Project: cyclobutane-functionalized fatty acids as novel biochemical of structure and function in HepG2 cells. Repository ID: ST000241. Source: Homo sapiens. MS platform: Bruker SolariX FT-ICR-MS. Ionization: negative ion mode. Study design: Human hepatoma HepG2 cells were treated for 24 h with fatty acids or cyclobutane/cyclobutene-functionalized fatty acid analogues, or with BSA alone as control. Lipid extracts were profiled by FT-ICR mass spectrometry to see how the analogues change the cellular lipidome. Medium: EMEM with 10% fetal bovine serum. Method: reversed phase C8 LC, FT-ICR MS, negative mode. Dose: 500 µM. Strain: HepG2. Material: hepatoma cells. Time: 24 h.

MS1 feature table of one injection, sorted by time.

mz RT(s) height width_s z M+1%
830.592 2639 1.1e5 24 - -
848.564 2639 7.9e4 7 - -
858.655 2640 8.4e4 11 - -
858.601 2642 1.3e5 48 - -
747.549 2644 1.1e5 10 - -
776.508 2646 8.9e4 4 - -
804.545 2647 8.6e4 8 - -
845.514 2661 8.4e4 16 - -
855.573 2662 1.1e5 6 - -
766.521 2663 9.0e4 12 - -
793.516 2665 1.0e5 14 - -
882.599 2666 1.1e5 14 - -
459.196 2667 8.6e4 14 - -
804.545 2669 1.0e5 23 - -
858.655 2669 9.8e4 9 - -
747.549 2671 1.2e5 33 - -
981.098 2673 1.2e5 17 - -
830.550 2677 1.3e5 37 - -
742.523 2678 9.1e4 8 - -
751.515 2680 1.0e5 16 - -
847.560 2681 1.2e5 28 - -
1401.912 2682 1.1e5 18 - -
981.098 2684 1.2e5 8 - -
858.603 2689 1.1e5 12 - -
882.598 2689 1.0e5 22 - -
751.515 2694 9.2e4 15 - -
830.592 2697 1.1e5 41 - -
878.569 2699 9.1e4 15 - -
899.557 2699 9.0e4 9 - -
747.549 2700 1.2e5 13 - -
830.550 2701 1.1e5 5 - -
778.532 2708 1.0e5 26 - -
830.592 2710 1.2e5 13 - -
830.550 2720 1.4e5 28 - -
858.599 2721 1.3e5 33 - -
858.655 2721 9.7e4 6 - -
747.549 2725 9.9e4 7 - -
751.515 2726 1.0e5 8 - -
870.524 2728 8.0e4 5 - -
766.522 2728 7.6e4 7 - -
981.100 2738 1.1e5 13 - -
870.523 2738 1.0e5 9 - -
459.196 2738 9.6e4 15 - -
1451.932 2739 1.3e5 29 - -
847.560 2739 1.2e5 5 - -
858.656 2740 8.9e4 21 - -
858.601 2745 1.1e5 10 - -
847.559 2748 1.3e5 8 - -
766.521 2749 1.0e5 11 - -
882.597 2749 9.7e4 16 - -
778.532 2752 1.2e5 44 - -
804.546 2755 1.1e5 23 - -
981.102 2755 9.1e4 4 - -
747.549 2756 1.1e5 15 - -
1452.937 2758 1.3e5 11 - -
878.569 2759 9.7e4 9 - -
858.603 2761 1.2e5 11 - -
855.572 2765 9.5e4 11 - -
766.521 2769 7.8e4 7 - -
830.592 2769 7.4e4 6 - -
878.567 2774 1.1e5 4 - -
847.561 2778 1.1e5 16 - -
858.655 2780 9.4e4 6 - -
844.511 2785 1.3e5 40 - -
276.875 2792 7.9e4 42 - -
855.572 2793 1.0e5 12 - -
778.532 2800 1.1e5 10 - -
830.550 2802 1.2e5 39 - -
459.196 2802 9.4e4 14 - -
804.546 2802 8.7e4 12 - -
878.568 2804 1.1e5 16 - -
830.550 2809 9.4e4 8 - -
847.560 2810 1.1e5 17 - -
844.511 2811 1.0e5 15 - -
981.097 2812 1.2e5 7 - -
858.602 2815 9.8e4 4 - -
878.568 2822 9.5e4 15 - -
1401.913 2826 1.3e5 4 - -
276.875 2831 5.1e4 4 - -
804.548 2832 9.4e4 9 - -
847.561 2833 1.0e5 12 - -
1401.916 2834 1.0e5 6 - -
747.548 2842 1.1e5 13 - -
1401.914 2845 1.0e5 5 - -
276.875 2846 6.2e4 20 - -
898.555 2849 1.1e5 10 - -
855.573 2850 9.1e4 7 - -
804.543 2854 8.8e4 9 - -
830.550 2861 1.1e5 12 - -
882.598 2867 1.0e5 13 - -
1427.917 2869 1.0e5 8 - -
898.554 2871 9.4e4 6 - -
981.100 2872 8.3e4 7 - -
858.601 2885 1.2e5 26 - -
1426.919 2886 1.3e5 12 - -
1400.907 2886 1.1e5 6 - -
778.531 2888 9.9e4 7 - -
276.875 2890 7.2e4 17 - -
1425.913 2893 1.1e5 11 - -
223.036 2893 5.9e4 4 - -
830.550 2894 9.8e4 12 - -
459.197 2895 8.8e4 28 - -
830.592 2897 8.0e4 7 - -
1400.907 2899 1.2e5 17 - -
747.549 2902 9.8e4 31 - -
899.559 2904 1.0e5 7 - -
981.099 2910 1.1e5 31 - -
878.568 2915 1.2e5 22 - -
847.559 2915 8.7e4 7 - -
459.197 2917 8.3e4 6 - -
778.532 2917 8.2e4 7 - -
223.036 2930 5.9e4 9 - -
855.573 2934 1.0e5 19 - -
778.534 2934 9.0e4 14 - -
459.196 2934 8.1e4 12 - -
742.524 2935 7.2e4 13 - -
858.656 2939 9.1e4 15 - -
276.875 2941 6.1e4 15 - -
742.522 2942 1.1e5 8 - -
899.556 2942 9.2e4 8 - -
776.508 2943 7.0e4 7 - -
858.601 2945 1.1e5 57 - -
981.099 2946 1.2e5 13 - -
1426.921 2949 8.5e4 7 1 129
459.196 2950 7.9e4 6 - -
878.568 2951 1.2e5 17 - -
832.590 2955 1.1e5 12 - -
768.536 2955 9.7e4 13 - -
855.572 2956 9.1e4 12 - -
742.523 2956 8.8e4 5 - -
276.875 2957 6.5e4 10 - -
858.602 2961 1.1e5 5 - -
650.554 2964 9.7e4 12 - -
1427.929 2965 1.0e5 13 - -
1453.946 2966 9.8e4 11 - -
858.600 2970 1.0e5 14 - -
898.555 2971 1.3e5 19 - -
855.573 2972 1.2e5 5 - -
878.567 2972 1.1e5 18 - -
844.510 2974 1.0e5 12 - -
847.560 2977 1.2e5 31 - -
459.196 2977 9.3e4 8 - -
830.550 2979 1.2e5 52 - -
751.515 2979 9.8e4 10 - -
870.523 2983 8.7e4 4 - -
844.511 2984 1.3e5 10 - -
1427.932 2985 1.1e5 9 - -
1454.951 2987 8.7e4 11 - -
899.558 2987 7.3e4 7 - -
981.098 2989 1.2e5 11 - -
459.197 2989 8.6e4 7 - -
794.550 2989 7.8e4 8 - -
832.590 2990 1.2e5 16 - -
855.573 2992 8.4e4 19 - -
808.577 2993 8.7e4 6 - -
778.533 2994 1.1e5 15 - -
747.548 2997 9.9e4 13 - -
742.522 2999 8.2e4 4 - -
459.197 3005 9.7e4 39 - -
832.590 3007 1.1e5 7 - -
1453.943 3007 1.3e5 29 - -
878.568 3008 1.2e5 23 - -
870.524 3009 1.1e5 5 - -
747.549 3009 9.9e4 12 - -
847.560 3010 1.1e5 7 - -
276.875 3011 7.0e4 17 - -
858.656 3016 1.3e5 8 - -
899.558 3017 9.5e4 5 - -
768.537 3018 1.0e5 20 - -
804.545 3021 1.1e5 5 - -
847.560 3021 9.7e4 5 - -
742.523 3024 1.0e5 14 - -
847.560 3037 8.6e4 10 - -
751.515 3040 7.8e4 7 - -
981.098 3041 1.2e5 11 - -
858.656 3042 9.5e4 4 - -
223.036 3047 6.2e4 10 - -
459.196 3049 8.3e4 8 - -
794.552 3055 8.2e4 6 - -
776.508 3064 1.1e5 40 - -
1429.936 3065 1.3e5 16 - -
802.561 3065 8.9e4 7 - -
981.100 3066 1.2e5 19 - -
1453.946 3066 1.1e5 10 - -
742.523 3069 1.3e5 20 - -
751.571 3069 9.1e4 5 - -
875.558 3069 8.1e4 6 - -
768.537 3070 1.3e5 47 - -
223.036 3070 7.4e4 12 - -
794.552 3072 9.8e4 13 - -
814.541 3072 9.4e4 13 - -
802.560 3073 1.1e5 6 - -
267.531 3073 7.7e4 26 - -
938.509 3074 9.4e4 21 - -
258.858 3074 7.5e4 44 - -
748.552 3076 1.0e5 27 - -
912.493 3076 9.2e4 12 - -
896.539 3077 1.3e5 36 - -
804.561 3078 1.1e5 5 - -
831.553 3079 1.3e5 7 - -
277.210 3079 7.4e4 37 - -
831.639 3085 1.2e5 48 - -
751.571 3086 1.1e5 10 - -
828.577 3087 9.5e4 6 - -
1010.525 3087 8.0e4 5 - -
964.522 3087 1.1e5 12 - -
1034.520 3088 9.7e4 6 - -
942.540 3088 8.7e4 4 - -
831.595 3091 8.1e4 7 - -
268.875 3092 7.9e4 38 - -
223.036 3092 7.9e4 65 - -
802.561 3093 8.4e4 7 - -
276.204 3095 7.6e4 34 - -
806.553 3095 1.4e5 10 - -
829.621 3095 7.2e4 7 - -
669.058 3096 8.2e4 8 - -
751.571 3098 1.1e5 4 - -
249.870 3098 6.9e4 6 - -
832.642 3103 8.1e4 9 - -
669.087 3106 9.0e4 13 - -
982.099 3113 1.0e5 7 - -
272.006 3114 8.2e4 13 - -
223.036 3189 6.0e4 9 - -
981.099 3230 1.3e5 28 - -
223.036 3238 6.7e4 10 - -
981.099 3300 1.3e5 37 - -
649.998 3304 8.3e4 11 - -
669.086 3306 8.7e4 12 - -
223.036 3312 5.7e4 24 - -
981.100 3331 1.3e5 5 - -
223.036 3339 5.9e4 5 - -
981.100 3341 1.1e5 8 - -
223.036 3352 5.8e4 6 - -
981.099 3356 1.2e5 13 - -
828.085 3360 7.3e4 4 - -
649.994 3369 7.0e4 8 - -
223.036 3386 6.4e4 15 - -
981.099 3403 1.2e5 35 - -
828.086 3423 8.0e4 18 - -
223.036 3429 6.2e4 10 - -
223.036 3451 5.2e4 4 - -
669.086 3452 1.0e5 11 - -
650.457 3452 6.1e4 6 - -
669.086 3486 7.3e4 5 - -
828.083 3521 7.2e4 8 - -
223.036 3529 8.1e4 16 - -
669.086 3541 8.3e4 11 - -
223.036 3560 5.6e4 14 - -
650.834 3568 7.6e4 7 - -
828.085 3577 7.5e4 5 - -
